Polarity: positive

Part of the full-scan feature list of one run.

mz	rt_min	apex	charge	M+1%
506.426	14.47	1.8e1	-	-
142.990	14.48	2.2e1	-	-
284.904	14.48	1.9e1	-	-
117.966	14.48	1.1e1	-	-
578.158	14.49	1.7e1	-	-
483.239	14.49	3.7e1	-	-
113.018	14.49	3.4e1	-	-
540.145	14.49	3.3e1	-	-
537.156	14.49	2.0e1	-	-
685.059	14.49	1.7e1	-	-
520.460	14.49	1.7e1	-	-
433.212	14.49	1.2e1	-	-
660.568	14.49	1.1e1	-	-
243.880	14.50	5.1e1	-	-
606.535	14.50	1.8e1	-	-
110.022	14.50	1.8e1	-	-
417.212	14.51	1.7e1	-	-
604.537	14.51	1.4e1	-	-
145.952	14.52	3.0e1	-	-
290.594	14.52	2.3e1	-	-
312.246	14.53	3.0e1	-	-
284.897	14.53	2.6e1	-	-
817.437	14.53	1.4e1	-	-
590.519	14.53	1.1e1	-	-
140.996	14.54	4.5e1	-	-
302.962	14.54	3.2e1	-	-
685.072	14.54	1.6e1	-	-
338.321	14.55	1.9e1	-	-
270.585	14.55	1.9e1	-	-
552.510	14.55	1.4e1	-	-
117.964	14.55	1.2e1	-	-
186.974	14.56	2.9e1	-	-
540.159	14.57	4.8e1	-	-
284.902	14.57	2.2e1	-	-
686.069	14.57	1.3e1	-	-
565.498	14.57	1.2e1	-	-
112.520	14.58	3.4e1	-	-
636.586	14.58	1.6e1	-	-
145.957	14.59	2.1e1	-	-
537.165	14.59	2.0e1	-	-
468.433	14.59	1.7e1	-	-
524.474	14.59	1.6e1	-	-
241.876	14.59	1.4e1	-	-
138.979	14.59	1.3e1	-	-
506.226	14.60	5.9e1	-	-
506.441	14.60	1.9e1	-	-
511.196	14.60	1.6e1	-	-
927.162	14.60	1.2e1	-	-
967.461	14.61	2.2e1	-	-
641.074	14.61	2.0e1	-	-
142.993	14.61	1.3e1	-	-
571.426	14.61	1.3e1	-	-
165.985	14.61	1.2e1	-	-
352.305	14.62	3.2e1	-	-
966.441	14.62	1.3e1	-	-
312.246	14.63	4.2e1	-	-
989.463	14.63	2.1e1	-	-
291.600	14.63	1.6e1	-	-
686.084	14.63	1.3e1	-	-
578.519	14.64	2.0e1	-	-
578.148	14.64	2.0e1	-	-
567.545	14.64	1.2e1	-	-
141.983	14.65	5.0e1	-	-
101.075	14.65	3.2e1	-	-
632.573	14.65	1.8e1	-	-
538.498	14.65	1.8e1	-	-
534.460	14.65	1.7e1	-	-
622.577	14.65	1.7e1	-	-
724.310	14.65	6.1e1	1	48
965.440	14.65	2.9e1	-	-
290.592	14.65	2.6e1	-	-
368.602	14.65	2.4e1	-	-
739.158	14.65	2.0e1	-	-
574.492	14.65	1.6e1	-	-
738.319	14.66	7.6e1	-	-
721.315	14.66	5.2e1	-	-
314.260	14.66	5.2e1	-	-
778.470	14.67	1.8e1	-	-
767.398	14.67	1.8e1	-	-
538.158	14.67	1.2e1	-	-
731.369	14.68	5.4e1	-	-
454.402	14.68	1.8e1	-	-
715.167	14.68	1.8e1	-	-
271.590	14.68	1.2e1	-	-
480.410	14.69	2.0e1	-	-
580.531	14.69	1.8e1	-	-
646.578	14.69	1.7e1	-	-
620.557	14.69	1.6e1	-	-
548.459	14.69	1.5e1	-	-
165.991	14.69	1.5e1	-	-
503.182	14.69	1.1e1	-	-
530.441	14.69	1.1e1	-	-
449.233	14.70	6.0e1	-	-
290.596	14.70	3.2e1	-	-
508.449	14.70	2.5e1	-	-
606.549	14.70	2.3e1	-	-
676.648	14.70	1.5e1	-	-
117.967	14.70	1.2e1	-	-
144.982	14.71	1.8e1	-	-
506.219	14.71	6.8e1	-	-
566.531	14.71	2.1e1	-	-
492.418	14.71	1.9e1	-	-
622.590	14.71	1.9e1	-	-
522.469	14.71	1.8e1	-	-
527.203	14.71	1.6e1	-	-
470.444	14.71	1.2e1	-	-
594.551	14.72	2.3e1	-	-
610.571	14.72	2.1e1	-	-
639.083	14.73	2.7e1	-	-
648.594	14.73	1.8e1	-	-
158.960	14.73	1.3e1	-	-
453.758	14.73	1.2e1	-	-
314.264	14.74	6.4e1	-	-
141.980	14.74	4.8e1	-	-
270.587	14.74	2.9e1	-	-
223.981	14.74	2.6e1	-	-
641.062	14.74	2.5e1	-	-
567.533	14.74	1.5e1	-	-
530.406	14.74	1.5e1	-	-
543.162	14.75	4.3e1	1	36
144.985	14.75	1.7e1	-	-
485.255	14.76	4.3e1	-	-
271.086	14.76	3.8e1	-	-
594.538	14.76	2.8e1	-	-
1023.371	14.76	2.2e1	-	-
537.143	14.76	1.7e1	-	-
589.500	14.76	1.4e1	-	-
291.599	14.76	2.6e1	-	-
590.513	14.76	2.4e1	-	-
662.594	14.76	1.6e1	-	-
549.472	14.76	1.3e1	-	-
967.442	14.77	3.1e1	-	-
290.593	14.77	2.6e1	-	-
682.080	14.77	2.2e1	-	-
638.601	14.77	1.6e1	-	-
967.460	14.78	2.7e1	-	-
284.899	14.78	2.7e1	-	-
991.451	14.78	1.6e1	-	-
644.557	14.78	1.4e1	-	-
271.083	14.79	4.2e1	-	-
532.429	14.79	1.4e1	-	-
623.575	14.80	1.4e1	-	-
376.307	14.81	2.1e1	-	-
304.960	14.81	2.1e1	-	-
520.446	14.81	2.5e1	-	-
290.598	14.81	2.1e1	-	-
618.555	14.81	2.1e1	-	-
553.517	14.81	1.7e1	-	-
990.455	14.81	1.2e1	-	-
270.084	14.82	5.7e1	-	-
302.962	14.82	5.6e1	-	-
540.147	14.82	4.1e1	-	-
506.440	14.82	2.9e1	-	-
527.190	14.82	2.2e1	-	-
524.476	14.82	2.2e1	-	-
574.489	14.82	2.0e1	-	-
588.499	14.83	1.6e1	-	-
839.428	14.83	1.5e1	-	-
548.466	14.84	2.2e1	-	-
969.458	14.84	1.6e1	-	-
314.260	14.85	6.9e1	-	-
245.875	14.85	3.7e1	-	-
989.450	14.85	2.4e1	-	-
433.201	14.85	1.9e1	-	-
165.985	14.85	1.9e1	-	-
621.564	14.85	1.7e1	-	-
991.474	14.85	1.6e1	-	-
593.535	14.86	1.5e1	-	-
137.966	14.86	1.2e1	-	-
568.531	14.87	2.5e1	-	-
554.521	14.87	2.5e1	-	-
580.160	14.87	2.1e1	-	-
635.572	14.87	1.3e1	-	-
542.164	14.87	3.7e1	-	-
270.588	14.87	1.5e1	-	-
1025.370	14.87	1.4e1	-	-
449.239	14.88	4.7e1	-	-
496.453	14.88	2.3e1	-	-
241.883	14.88	1.7e1	-	-
624.596	14.89	2.6e1	-	-
609.574	14.89	1.9e1	-	-
666.642	14.89	1.4e1	-	-
453.753	14.89	1.3e1	-	-
524.481	14.90	2.7e1	1	44
576.502	14.90	2.5e1	-	-
616.553	14.90	1.7e1	-	-
586.477	14.90	1.5e1	-	-
598.573	14.90	1.2e1	-	-
596.565	14.91	2.5e1	-	-
574.488	14.91	2.0e1	-	-
284.898	14.92	4.1e1	-	-
634.575	14.92	3.0e1	-	-
605.531	14.92	2.3e1	-	-
604.532	14.92	2.1e1	-	-
1025.417	14.92	1.3e1	-	-
314.265	14.92	6.1e1	-	-
603.514	14.92	1.4e1	-	-
140.994	14.93	6.3e1	-	-
496.447	14.93	2.7e1	-	-
691.395	14.93	1.8e1	-	-
765.382	14.93	1.2e1	-	-
101.013	14.94	2.7e1	-	-
632.557	14.94	2.6e1	-	-
684.104	14.94	2.1e1	-	-
618.549	14.94	2.0e1	-	-
520.448	14.95	2.7e1	-	-
592.528	14.95	2.6e1	-	-
648.590	14.95	2.3e1	-	-
562.485	14.96	3.4e1	-	-
644.559	14.96	2.2e1	-	-
395.339	14.96	2.0e1	-	-
621.552	14.96	1.8e1	-	-
540.149	14.96	1.8e1	-	-
377.295	14.97	4.7e1	-	-
566.526	14.97	3.5e1	-	-
508.453	14.97	3.3e1	-	-
101.015	14.97	3.2e1	-	-
648.578	14.97	3.2e1	-	-
630.556	14.97	2.1e1	-	-
554.527	14.97	2.1e1	-	-
470.446	14.97	1.7e1	-	-
614.507	14.97	1.5e1	-	-
304.967	14.98	2.5e1	-	-
156.990	14.98	2.4e1	-	-
486.265	14.98	1.7e1	-	-
149.024	14.98	1.2e1	-	-
186.975	14.98	4.5e1	-	-
674.603	14.98	1.9e1	-	-
711.049	14.98	1.3e1	-	-
301.134	14.98	1.2e1	-	-
542.175	14.99	4.4e1	-	-
146.976	14.99	2.1e1	-	-
239.230	14.99	1.1e1	-	-
465.224	15.00	5.7e1	-	-
538.486	15.00	4.6e1	1	33
593.539	15.00	2.5e1	-	-
624.582	15.00	2.4e1	-	-
100.962	15.00	2.2e1	-	-
142.991	15.01	3.8e1	-	-
634.569	15.01	2.7e1	-	-
549.472	15.01	2.1e1	-	-
649.590	15.01	1.8e1	-	-
583.570	15.01	1.7e1	-	-
607.549	15.01	1.7e1	-	-
154.971	15.01	1.1e1	-	-
548.478	15.02	3.6e1	-	-
598.411	15.02	3.0e1	-	-
498.465	15.02	2.7e1	-	-
509.241	15.02	2.6e1	-	-
969.479	15.02	1.7e1	-	-
314.263	15.03	6.2e1	1	23
182.959	15.03	6.1e1	-	-
542.164	15.03	4.6e1	-	-
145.954	15.03	3.9e1	-	-
510.465	15.03	3.6e1	-	-
304.963	15.03	2.4e1	-	-
429.345	15.03	2.1e1	-	-
484.466	15.03	1.5e1	-	-
223.980	15.03	3.4e1	-	-
520.459	15.03	3.3e1	-	-
603.370	15.03	2.3e1	-	-
579.516	15.03	2.2e1	-	-
927.137	15.03	1.6e1	-	-
703.606	15.03	1.2e1	-	-
102.131	15.03	1.2e1	-	-
618.554	15.04	3.4e1	-	-
518.440	15.04	2.5e1	-	-
614.515	15.04	1.8e1	-	-
525.489	15.04	1.7e1	-	-
338.321	15.04	1.4e1	-	-
313.894	15.04	1.4e1	-	-
282.266	15.05	7.3e1	1	25
115.969	15.05	6.6e1	-	-
576.505	15.05	3.1e1	-	-
114.017	15.05	2.2e1	-	-
545.164	15.05	2.0e1	-	-
509.445	15.05	1.6e1	-	-
246.873	15.05	1.2e1	-	-
606.551	15.06	3.4e1	-	-
646.582	15.06	2.9e1	-	-
110.022	15.06	2.8e1	-	-
543.164	15.07	6.2e1	-	-
186.972	15.07	5.3e1	-	-
529.213	15.07	4.1e1	-	-
554.510	15.07	2.9e1	-	-
635.586	15.07	2.1e1	-	-
643.078	15.07	1.6e1	-	-
524.474	15.08	4.3e1	-	-
138.984	15.08	2.5e1	-	-
991.457	15.08	2.4e1	-	-
571.437	15.08	2.2e1	-	-
486.257	15.08	1.6e1	-	-
529.203	15.09	3.7e1	-	-
309.274	15.09	3.6e1	-	-
560.457	15.09	2.4e1	-	-
100.965	15.09	2.3e1	-	-
652.621	15.09	2.1e1	-	-
593.524	15.09	1.8e1	-	-
533.450	15.09	1.7e1	-	-
124.964	15.09	1.4e1	-	-
622.585	15.09	3.2e1	-	-
117.963	15.09	3.2e1	-	-
592.530	15.09	2.9e1	-	-
799.452	15.09	1.8e1	-	-
666.619	15.09	1.7e1	-	-
629.539	15.09	1.5e1	-	-
704.622	15.09	1.4e1	-	-
100.016	15.10	6.4e1	-	-
145.957	15.10	5.1e1	-	-
101.014	15.10	3.3e1	-	-
602.505	15.10	2.8e1	-	-
641.083	15.10	2.2e1	1	45
484.460	15.10	2.1e1	-	-
659.568	15.10	1.7e1	-	-
239.229	15.10	1.6e1	-	-
113.966	15.10	1.6e1	-	-
656.548	15.10	1.6e1	-	-
467.244	15.11	6.1e1	-	-
648.586	15.11	4.5e1	-	-
566.519	15.11	3.8e1	-	-
646.565	15.11	3.3e1	-	-
634.574	15.11	3.0e1	-	-
482.424	15.11	2.4e1	-	-
598.547	15.11	2.2e1	-	-
597.569	15.11	1.8e1	-	-
692.634	15.11	1.4e1	-	-
314.259	15.12	6.4e1	-	-
182.958	15.12	5.2e1	-	-
165.988	15.12	4.4e1	-	-
580.532	15.12	4.3e1	-	-
559.335	15.12	3.4e1	-	-
512.484	15.12	2.8e1	-	-
650.595	15.12	2.7e1	-	-
682.092	15.12	2.3e1	-	-
582.177	15.12	2.3e1	-	-
607.559	15.12	2.3e1	-	-
523.467	15.12	2.2e1	-	-
610.569	15.13	3.3e1	-	-
506.429	15.13	2.9e1	-	-
167.988	15.13	2.2e1	-	-
556.521	15.13	1.7e1	-	-
689.075	15.13	1.4e1	-	-
186.980	15.14	6.5e1	-	-
115.971	15.14	6.1e1	-	-
302.964	15.14	5.0e1	-	-
114.020	15.14	3.5e1	-	-
580.162	15.14	2.9e1	-	-
963.529	15.14	1.3e1	-	-
258.897	15.14	1.3e1	-	-
677.612	15.14	1.3e1	-	-
534.457	15.14	4.1e1	-	-
604.536	15.14	3.6e1	-	-
138.982	15.14	2.9e1	-	-
577.494	15.14	2.2e1	-	-
691.389	15.14	1.7e1	-	-
629.527	15.14	1.6e1	-	-
537.477	15.15	2.3e1	-	-
586.480	15.15	2.1e1	-	-
115.968	15.16	6.0e1	-	-
662.598	15.16	3.3e1	-	-
602.518	15.16	3.0e1	-	-
539.151	15.16	2.9e1	-	-
525.478	15.16	2.3e1	-	-
641.077	15.16	2.0e1	-	-
497.450	15.16	1.7e1	-	-
927.149	15.16	1.7e1	-	-
291.603	15.16	1.4e1	-	-
594.541	15.18	5.4e1	-	-
564.506	15.18	4.7e1	-	-
576.497	15.18	4.4e1	-	-
508.453	15.18	4.0e1	-	-
470.437	15.18	1.7e1	-	-
101.970	15.18	1.6e1	-	-
144.984	15.19	5.2e1	-	-
471.302	15.19	4.8e1	-	-
618.548	15.19	3.5e1	-	-
634.570	15.19	3.5e1	-	-
117.966	15.19	2.5e1	-	-
100.962	15.19	2.4e1	-	-
670.570	15.19	1.7e1	-	-
468.251	15.19	1.6e1	-	-
490.413	15.19	1.2e1	-	-
515.316	15.20	5.7e1	-	-
574.489	15.20	3.1e1	-	-
571.420	15.20	1.9e1	-	-
711.064	15.20	1.5e1	-	-
182.961	15.20	6.7e1	-	-
580.529	15.20	4.9e1	-	-
520.444	15.20	3.7e1	-	-
453.753	15.20	3.6e1	-	-
506.435	15.20	2.9e1	-	-
509.236	15.20	2.7e1	-	-
531.230	15.20	2.3e1	-	-
991.439	15.20	1.8e1	-	-
103.963	15.20	1.5e1	-	-
113.520	15.20	1.5e1	-	-
646.564	15.21	3.6e1	-	-
542.167	15.21	3.0e1	-	-
572.469	15.21	2.7e1	-	-
605.538	15.21	2.5e1	-	-
